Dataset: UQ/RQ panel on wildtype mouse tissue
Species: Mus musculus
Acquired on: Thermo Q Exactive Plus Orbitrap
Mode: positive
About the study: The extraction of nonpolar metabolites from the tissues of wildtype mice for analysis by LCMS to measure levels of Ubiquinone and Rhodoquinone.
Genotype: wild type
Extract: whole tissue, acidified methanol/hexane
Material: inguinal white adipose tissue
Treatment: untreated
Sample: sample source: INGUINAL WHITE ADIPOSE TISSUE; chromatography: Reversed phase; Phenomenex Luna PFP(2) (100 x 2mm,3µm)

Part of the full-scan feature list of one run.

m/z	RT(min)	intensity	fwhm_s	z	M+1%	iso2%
605.5	0.02	2.0e4	1	-	-	-
818.6	0.02	8.7e3	1	-	-	-
605.5	0.05	1.9e4	1	-	-	-
818.6	0.05	1.1e4	2	-	-	-
605.5	0.06	1.7e4	1	-	-	-
603.5	0.07	1.4e4	2	-	-	-
605.5	0.08	1.8e4	2	1	40	-
605.5	0.10	1.7e4	2	-	-	-
603.5	0.10	1.4e4	2	-	-	-
760.6	0.11	3.8e4	1	-	-	-
611.2	0.12	1.2e4	11	-	-	-
836.5	0.12	1.3e4	11	-	-	-
818.6	0.14	9.4e3	2	-	-	-
663.5	0.15	3.5e4	25	-	-	-
603.5	0.15	1.4e4	5	1	45	-
601.5	0.15	1.0e4	3	-	-	-
605.5	0.16	1.8e4	2	1	36	-
606.6	0.17	8.7e3	1	-	-	-
818.6	0.18	9.1e3	2	-	-	-
605.5	0.19	1.7e4	2	-	-	-
603.5	0.21	1.4e4	1	-	-	-
605.5	0.23	1.6e4	2	-	-	-
603.5	0.24	1.2e4	1	-	-	-
836.5	0.25	1.2e4	4	-	-	-
603.5	0.25	1.1e4	1	-	-	-
760.6	0.25	3.9e4	10	-	-	-
605.5	0.26	1.6e4	1	-	-	-
603.5	0.26	1.3e4	1	-	-	-
605.5	0.27	1.7e4	1	1	53	-
603.5	0.29	1.5e4	2	-	-	-
605.5	0.31	1.9e4	2	1	47	-
603.5	0.31	1.5e4	2	-	-	-
601.5	0.31	1.2e4	5	1	38	-
818.6	0.31	9.6e3	5	-	-	-
605.5	0.32	1.7e4	1	-	-	-
605.5	0.34	1.8e4	1	-	-	-
603.5	0.34	1.3e4	1	-	-	-
818.6	0.35	9.0e3	2	-	-	-
760.6	0.36	3.8e4	5	-	-	-
815.7	0.36	1.3e4	7	-	-	-
605.5	0.38	1.9e4	2	1	35	-
628.5	0.39	1.1e4	4	-	-	-
605.5	0.40	1.8e4	2	-	-	-
603.5	0.40	1.4e4	3	-	-	-
735.6	0.41	9.4e3	2	-	-	-
760.6	0.42	3.7e4	4	-	-	-
610.2	0.42	1.3e4	4	-	-	-
606.5	0.42	9.1e3	1	1	34	-
603.5	0.42	1.5e4	2	1	37	-
605.5	0.44	2.0e4	1	-	-	-
627.5	0.44	2.7e4	3	-	-	-
606.6	0.44	9.7e3	1	-	-	-
766.5	0.45	1.9e4	25	-	-	-
818.6	0.45	1.0e4	4	-	-	-
627.5	0.46	3.1e4	1	-	-	-
605.5	0.46	2.7e4	1	-	-	-
836.5	0.46	1.6e4	10	-	-	-
600.5	0.46	9.3e3	4	-	-	-
605.5	0.47	2.8e4	0	1	47	-
603.5	0.47	1.7e4	1	-	-	-
782.6	0.47	1.0e4	5	-	-	-
815.7	0.47	2.3e4	7	1	40	29
730.6	0.47	9.0e3	1	-	-	-
735.6	0.47	1.7e4	5	-	-	-
818.6	0.47	1.4e4	4	-	-	-
846.6	0.47	1.3e4	5	1	49	-
716.5	0.47	1.2e4	4	-	-	-
635.5	0.47	1.1e4	3	-	-	-
841.6	0.47	1.0e4	5	-	-	-
680.5	0.47	9.9e3	2	-	-	-
663.5	0.47	4.0e4	1	-	-	-
620.4	0.47	2.6e4	5	-	-	-
836.5	0.47	1.9e4	1	-	-	-
792.6	0.47	1.9e4	7	-	-	-
748.5	0.47	1.7e4	3	-	-	-
614.5	0.47	1.1e4	1	-	-	-
709.5	0.47	9.5e3	4	-	-	-
605.5	0.48	3.6e4	2	-	-	-
627.5	0.48	3.3e4	1	1	51	25
812.5	0.48	3.2e4	4	1	42	-
766.5	0.48	2.7e4	3	-	-	-
678.5	0.48	2.1e4	4	1	43	-
603.5	0.48	2.0e4	1	-	-	-
724.5	0.48	1.9e4	4	1	69	-
750.5	0.48	1.7e4	4	1	53	-
722.5	0.48	1.6e4	5	1	68	-
810.6	0.48	1.4e4	4	1	51	-
644.5	0.48	1.4e4	3	1	35	-
834.6	0.48	1.2e4	2	-	-	-
752.5	0.48	1.1e4	4	1	41	-
776.6	0.48	9.7e3	2	1	70	-
692.5	0.48	9.6e3	3	-	-	-
703.5	0.48	9.2e3	2	-	-	-
786.6	0.48	2.6e4	6	1	56	-
872.7	0.48	2.0e4	3	1	59	-
742.5	0.48	2.0e4	4	1	48	-
641.4	0.48	1.7e4	2	-	-	-
813.5	0.48	1.7e4	3	-	-	-
816.7	0.48	1.2e4	1	1	55	-
732.6	0.48	1.2e4	4	1	53	-
688.5	0.48	1.1e4	3	-	-	-
817.5	0.48	1.1e4	2	-	-	-
718.5	0.48	1.0e4	1	-	-	-
686.5	0.48	9.6e3	2	-	-	-
700.5	0.48	8.8e3	3	-	-	-
702.5	0.48	8.8e3	1	-	-	-
734.6	0.48	3.7e4	2	-	-	-
634.5	0.48	2.3e4	4	-	-	-
749.5	0.48	1.6e4	5	-	-	-
789.6	0.48	1.5e4	5	-	-	-
672.5	0.48	1.3e4	1	1	46	29
642.5	0.48	1.1e4	3	1	38	-
600.5	0.48	1.1e4	1	-	-	-
614.5	0.48	9.1e3	3	1	46	-
616.5	0.48	8.9e3	3	1	50	-
627.5	0.48	3.3e4	1	1	50	-
836.5	0.48	1.9e4	2	-	-	-
720.6	0.48	1.4e4	4	1	63	-
844.6	0.48	1.1e4	6	-	-	-
701.4	0.48	1.1e4	2	-	-	-
834.6	0.48	1.1e4	1	-	-	-
696.4	0.48	1.1e4	1	-	-	-
608.4	0.49	1.8e4	1	-	-	-
652.4	0.49	1.4e4	1	1	28	-
767.5	0.49	1.3e4	4	1	63	-
806.6	0.49	1.0e4	5	-	-	-
665.5	0.49	1.2e4	6	-	-	-
663.5	0.50	4.4e4	2	-	-	-
603.5	0.50	1.7e4	1	-	-	-
606.6	0.50	9.8e3	1	-	-	-
836.5	0.51	1.3e4	2	-	-	-
663.5	0.52	3.7e4	4	-	-	-
603.5	0.52	1.8e4	3	1	46	-
766.5	0.52	1.6e4	2	-	-	-
760.6	0.52	3.8e4	2	-	-	-
601.5	0.52	1.2e4	3	-	-	-
818.6	0.53	9.6e3	2	-	-	-
605.5	0.53	2.0e4	1	-	-	-
610.2	0.56	1.3e4	6	-	-	-
836.5	0.61	1.2e4	2	-	-	-
605.5	0.62	1.4e4	1	1	50	-
836.5	0.62	1.2e4	6	-	-	-
760.6	0.63	3.7e4	1	-	-	-
603.5	0.63	1.4e4	3	-	-	-
766.5	0.64	1.5e4	3	-	-	-
641.4	0.64	8.9e3	3	-	-	-
760.6	0.64	4.0e4	3	-	-	-
605.5	0.64	1.6e4	2	1	51	-
818.6	0.65	9.5e3	10	-	-	-
603.5	0.65	1.6e4	1	1	38	-
816.7	0.66	8.9e3	2	-	-	-
734.6	0.67	2.4e4	93	-	-	-
616.5	0.67	1.7e4	3	-	-	-
603.5	0.67	1.3e4	1	1	44	-
724.5	0.67	8.7e3	7	1	74	-
605.5	0.68	1.7e4	2	1	52	-
742.5	0.68	1.0e4	8	-	-	-
760.6	0.68	4.0e4	2	-	-	-
603.5	0.68	1.2e4	1	-	-	-
674.5	0.69	1.1e4	2	1	40	-
605.5	0.70	1.8e4	1	1	39	-
620.4	0.70	1.4e4	3	-	-	-
603.5	0.70	1.2e4	1	1	55	-
788.6	0.70	1.8e4	12	-	-	-
760.6	0.72	3.2e4	1	-	-	-
758.2	0.72	2.0e4	216	-	-	-
644.5	0.72	9.8e3	10	-	-	-
605.5	0.72	1.5e4	1	-	-	-
600.5	0.72	1.1e4	3	-	-	-
680.5	0.73	1.2e4	1	-	-	-
904.6	0.74	1.7e4	13	1	59	-
680.5	0.74	1.2e4	2	1	37	-
766.5	0.74	1.8e4	39	1	48	-
627.5	0.74	2.7e4	38	-	-	-
603.5	0.74	1.2e4	1	1	45	-
603.5	0.75	1.3e4	1	1	44	-
760.2	0.76	1.4e4	28	-	-	-
603.5	0.77	1.0e4	2	-	-	-
836.5	0.77	1.2e4	4	-	-	-
760.6	0.77	3.7e4	5	-	-	-
836.5	0.79	1.3e4	4	-	-	-
605.5	0.79	1.4e4	1	1	53	-
759.2	0.80	1.5e4	82	-	-	-
603.5	0.80	1.4e4	1	1	35	-
701.4	0.82	9.3e3	8	-	-	-
788.6	0.82	1.8e4	3	-	-	-
603.5	0.82	1.3e4	1	-	-	-
605.5	0.83	1.8e4	2	-	-	-
750.5	0.83	9.3e3	32	-	-	-
603.5	0.84	1.2e4	1	1	47	-
818.6	0.84	1.0e4	5	-	-	-
760.6	0.85	3.9e4	3	-	-	-
760.6	0.86	3.6e4	1	-	-	-
816.7	0.86	9.1e3	2	-	-	-
603.5	0.86	1.2e4	1	-	-	-
605.5	0.87	1.9e4	2	1	38	-
836.5	0.88	1.1e4	3	-	-	-
788.6	0.88	1.8e4	67	-	-	-
887.6	0.88	1.2e4	77	-	-	-
603.5	0.89	1.2e4	2	-	-	-
